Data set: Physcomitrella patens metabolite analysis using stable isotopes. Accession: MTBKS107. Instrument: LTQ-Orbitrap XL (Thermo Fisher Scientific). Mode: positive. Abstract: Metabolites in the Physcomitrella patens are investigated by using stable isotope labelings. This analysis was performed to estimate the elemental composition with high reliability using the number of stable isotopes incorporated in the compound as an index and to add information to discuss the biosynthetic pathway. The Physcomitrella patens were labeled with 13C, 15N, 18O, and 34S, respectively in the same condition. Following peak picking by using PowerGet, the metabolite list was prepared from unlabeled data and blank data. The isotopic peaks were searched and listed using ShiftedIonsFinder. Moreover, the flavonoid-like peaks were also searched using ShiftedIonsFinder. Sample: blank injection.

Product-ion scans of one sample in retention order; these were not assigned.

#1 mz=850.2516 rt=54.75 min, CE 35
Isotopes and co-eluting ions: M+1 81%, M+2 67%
strong (>30%): 816.784 816.122 815.404 802.730 504.284 430.200 370.913 355.977 355.167
medium (5-30%): 519.290 444.989 429.137 371.961 357.119 340.994 281.035 269.200 267.116

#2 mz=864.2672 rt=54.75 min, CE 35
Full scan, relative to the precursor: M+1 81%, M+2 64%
strong (>30%): 444.899 370.907 355.065 281.086
medium (5-30%): 815.532 814.501 519.023 502.722 445.929 428.998 371.951 356.066 340.998 325.155 296.921 282.127 267.009 250.967

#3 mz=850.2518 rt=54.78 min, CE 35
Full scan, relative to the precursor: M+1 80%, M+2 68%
strong (>30%): 814.468 355.056 281.095
medium (5-30%): 815.523 813.658 576.877 576.131 518.726 502.805 444.979 429.043 370.953 341.133 267.080 251.061
weak (<5%): 324.965 296.864 249.054

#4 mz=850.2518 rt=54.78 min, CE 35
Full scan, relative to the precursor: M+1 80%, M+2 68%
strong (>30%): 815.569 814.547 355.183
medium (5-30%): 813.471 799.519 576.967 502.658 445.004 429.164 371.030 355.971 340.962 325.050 282.329 281.162 267.020 251.219
weak (<5%): 578.593

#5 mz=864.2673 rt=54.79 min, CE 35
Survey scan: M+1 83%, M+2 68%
strong (>30%): 445.063 428.999 370.984 355.100 281.102
medium (5-30%): 814.399 502.900 341.044 327.157 325.078 296.795 266.997 251.093 249.132
weak (<5%): 518.890 444.335 415.195 265.005

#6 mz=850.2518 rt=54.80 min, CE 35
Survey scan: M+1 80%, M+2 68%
strong (>30%): 816.444 815.500 357.196 356.132 355.078
medium (5-30%): 503.208 446.998 446.146 444.783 431.018 372.881 372.223 370.862 341.044 282.003 281.250 269.106 267.131

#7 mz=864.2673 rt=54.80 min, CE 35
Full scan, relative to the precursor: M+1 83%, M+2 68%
strong (>30%): 444.851 428.987 370.882 355.026 341.038 281.078 267.056
medium (5-30%): 815.382 814.391 518.881 502.946 445.920 430.055 414.917 356.108 325.063 265.095 251.087

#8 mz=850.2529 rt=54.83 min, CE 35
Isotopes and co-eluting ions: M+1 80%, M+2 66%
strong (>30%): 814.756 355.087 281.179
medium (5-30%): 813.911 576.551 518.946 502.892 444.951 429.054 370.976 341.056 325.048 297.004 267.050 251.113
weak (<5%): 592.543 502.159 265.097

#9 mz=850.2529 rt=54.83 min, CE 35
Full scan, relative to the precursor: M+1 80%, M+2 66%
strong (>30%): 815.490 814.766 814.104 444.859 370.908 355.069 281.163
medium (5-30%): 832.531 790.875 578.408 503.802 502.876 429.041 415.214 371.953 356.123 340.964 249.122

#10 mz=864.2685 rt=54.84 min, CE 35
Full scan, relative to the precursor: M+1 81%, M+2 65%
strong (>30%): 444.961 428.914 370.934 355.148 341.111 281.156 267.163
medium (5-30%): 814.385 518.872 502.877 415.104 327.062 325.126 265.221 251.096
weak (<5%): 576.495 296.808 284.904

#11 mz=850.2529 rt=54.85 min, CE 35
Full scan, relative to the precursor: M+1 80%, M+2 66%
strong (>30%): 816.572 815.616 355.944 354.956
medium (5-30%): 814.812 577.104 504.873 503.771 446.459 445.806 444.835 430.025 372.323 371.002 357.178 282.128 281.086 267.144

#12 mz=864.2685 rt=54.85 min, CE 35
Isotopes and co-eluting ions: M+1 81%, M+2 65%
strong (>30%): 428.969 370.835 355.069 281.049
medium (5-30%): 814.528 576.668 518.908 502.954 444.872 371.879 356.129 341.072 325.065 267.010 251.084
weak (<5%): 445.835 282.153 249.137

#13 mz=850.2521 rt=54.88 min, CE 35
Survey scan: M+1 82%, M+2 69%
strong (>30%): 814.508 355.023 281.166
medium (5-30%): 813.789 576.481 518.752 503.000 502.255 444.881 429.070 370.918 341.016 325.073 267.026 251.073
weak (<5%): 815.605 296.858 249.019

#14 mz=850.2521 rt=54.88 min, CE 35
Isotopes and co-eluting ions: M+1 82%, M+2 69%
strong (>30%): 815.415 814.458 355.068
medium (5-30%): 578.183 576.696 518.882 503.079 502.347 444.874 429.992 428.889 370.725 356.061 341.086 325.056 281.087 267.065 251.108

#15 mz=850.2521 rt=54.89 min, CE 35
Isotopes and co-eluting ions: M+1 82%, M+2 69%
strong (>30%): 816.658 815.961 815.059 355.117
medium (5-30%): 721.394 564.775 503.871 445.929 444.997 372.274 371.074 357.044 356.097 341.773 340.997 325.234 281.114 267.070

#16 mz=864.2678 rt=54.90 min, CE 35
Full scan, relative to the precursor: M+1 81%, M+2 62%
strong (>30%): 444.968 429.035 370.949 355.140 281.136 267.076
medium (5-30%): 814.470 518.275 502.736 341.084 327.130 325.192 296.839 251.040 249.114
weak (<5%): 576.408 519.110 415.056

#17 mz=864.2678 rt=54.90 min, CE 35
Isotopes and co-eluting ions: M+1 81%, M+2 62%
strong (>30%): 370.881 355.061 281.043
medium (5-30%): 814.909 814.178 518.873 502.774 445.870 444.944 430.043 428.949 356.123 342.189 341.065 325.014 296.792 267.085 251.082

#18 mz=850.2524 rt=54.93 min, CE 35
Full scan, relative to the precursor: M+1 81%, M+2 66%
strong (>30%): 814.571 502.950 355.041 281.128
medium (5-30%): 813.825 576.503 518.750 444.866 428.968 370.882 341.124 325.105 267.069
weak (<5%): 815.435 592.547 575.733 297.066 250.933

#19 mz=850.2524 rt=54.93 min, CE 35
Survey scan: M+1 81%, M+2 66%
strong (>30%): 815.692 814.674 813.576 355.135
medium (5-30%): 577.394 503.840 502.703 445.084 428.881 370.789 356.159 342.179 341.040 325.257 282.230 281.055 266.924 250.772

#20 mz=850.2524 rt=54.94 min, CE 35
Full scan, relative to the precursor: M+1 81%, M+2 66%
strong (>30%): 816.653 815.917 814.901 356.941 356.078 355.152 281.087
medium (5-30%): 578.630 504.976 503.858 502.845 446.381 444.854 429.339 372.011 342.010 325.265 267.197

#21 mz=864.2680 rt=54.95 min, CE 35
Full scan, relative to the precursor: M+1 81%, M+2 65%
strong (>30%): 444.964 428.990 370.923 355.025 281.177
medium (5-30%): 814.396 518.821 502.877 340.958 325.062 267.142 265.100 251.067 248.974
weak (<5%): 576.669 415.191 358.377 327.023

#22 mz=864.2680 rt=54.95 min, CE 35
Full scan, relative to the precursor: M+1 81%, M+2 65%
strong (>30%): 444.943 370.967 355.073 281.033
medium (5-30%): 815.539 814.690 518.728 502.764 445.946 430.064 428.944 371.970 356.125 341.061 324.978 282.091 267.111 251.041

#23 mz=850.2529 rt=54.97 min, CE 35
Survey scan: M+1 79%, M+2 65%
strong (>30%): 814.512 355.050 281.160
medium (5-30%): 813.541 577.017 518.942 502.895 444.979 428.979 370.978 341.032 325.063 296.914 267.107 250.981
weak (<5%): 576.364 265.206 249.016

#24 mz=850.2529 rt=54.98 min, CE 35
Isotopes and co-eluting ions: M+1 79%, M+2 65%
strong (>30%): 815.482 814.403 444.951 370.857 355.069
medium (5-30%): 578.549 577.546 519.053 502.748 496.254 445.997 429.954 428.824 356.133 282.203 281.116 267.191 251.094

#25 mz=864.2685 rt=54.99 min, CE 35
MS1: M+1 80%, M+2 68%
strong (>30%): 444.967 429.057 371.047 355.071 281.122 267.155
medium (5-30%): 814.424 576.664 502.743 370.445 341.033 325.067 251.006
weak (<5%): 414.925 327.010 296.892 265.082 249.090

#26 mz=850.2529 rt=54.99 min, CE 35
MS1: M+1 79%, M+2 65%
strong (>30%): 816.466 815.457 355.171 282.106
medium (5-30%): 817.170 814.546 577.589 503.169 444.964 431.192 430.207 429.027 371.919 370.950 357.192 356.352 280.993 267.106

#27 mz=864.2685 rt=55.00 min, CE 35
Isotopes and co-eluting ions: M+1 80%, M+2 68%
strong (>30%): 444.836 371.040 355.040 281.146
medium (5-30%): 815.793 815.151 814.318 503.951 502.829 428.961 371.966 356.118 342.066 341.079 325.046 282.096 267.195 251.007

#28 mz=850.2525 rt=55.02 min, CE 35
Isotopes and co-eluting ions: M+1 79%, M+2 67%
strong (>30%): 814.648 355.024 281.198
medium (5-30%): 813.994 576.481 518.951 502.832 444.839 428.991 370.957 341.047 325.134 296.936 267.123
weak (<5%): 813.309 798.469 592.513 251.019

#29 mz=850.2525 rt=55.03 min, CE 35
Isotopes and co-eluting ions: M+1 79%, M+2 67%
strong (>30%): 815.415 814.490 355.109
medium (5-30%): 816.084 813.244 578.789 523.273 502.909 446.106 444.965 429.114 371.919 370.956 356.138 325.342 282.176 281.144 267.104

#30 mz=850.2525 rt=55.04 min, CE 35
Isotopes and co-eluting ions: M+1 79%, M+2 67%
strong (>30%): 816.510 815.652 814.945 354.971
medium (5-30%): 833.678 817.161 592.877 578.914 503.938 445.382 430.041 429.214 371.959 370.975 356.946 355.999 341.143 281.189
